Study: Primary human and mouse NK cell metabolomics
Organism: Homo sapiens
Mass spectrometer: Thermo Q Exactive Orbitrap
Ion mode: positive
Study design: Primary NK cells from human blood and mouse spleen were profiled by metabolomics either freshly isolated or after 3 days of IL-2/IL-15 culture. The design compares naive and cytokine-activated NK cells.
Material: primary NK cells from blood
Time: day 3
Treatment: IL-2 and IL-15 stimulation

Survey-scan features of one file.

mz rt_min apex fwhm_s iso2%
306.042 6.53 1.5e5 16 -
168.077 6.59 1.6e6 13 -
282.118 6.59 1.0e6 16 -
264.107 6.59 9.0e5 16 -
203.072 6.59 6.9e5 28 -
183.086 6.59 4.4e5 16 -
284.060 6.59 4.0e5 13 -
381.147 6.59 3.4e5 19 -
243.095 6.59 2.3e5 25 -
129.055 6.59 1.8e5 16 -
165.076 6.59 1.6e5 13 -
149.128 6.59 1.5e5 19 -
206.083 6.59 1.5e5 16 -
246.097 6.59 1.4e5 16 -
147.065 6.59 1.2e5 16 -
213.094 6.59 1.2e5 70 -
162.076 6.64 6.4e6 25 1
180.086 6.64 5.3e6 19 1
144.065 6.64 2.1e6 25 -
145.049 6.64 2.0e6 19 1
85.029 6.64 1.4e6 19 -
127.039 6.64 8.7e5 22 -
97.029 6.64 7.8e5 22 -
163.060 6.64 3.7e5 19 -
109.029 6.64 3.3e5 19 -
338.049 6.64 2.8e5 13 -
224.076 6.64 2.6e5 13 -
126.055 6.64 2.5e5 22 -
340.046 6.64 2.3e5 13 -
120.065 6.64 2.1e5 19 -
713.065 6.64 1.7e5 13 -
115.039 6.64 1.5e5 25 -
715.062 6.64 1.4e5 13 -
99.044 6.64 1.3e5 19 -
198.097 6.69 1.5e6 13 -
302.070 6.69 2.5e5 13 -
130.050 6.69 2.4e5 19 -
212.084 6.69 1.8e5 41 -
711.068 6.69 1.6e5 13 -
116.071 6.69 1.2e5 56 -
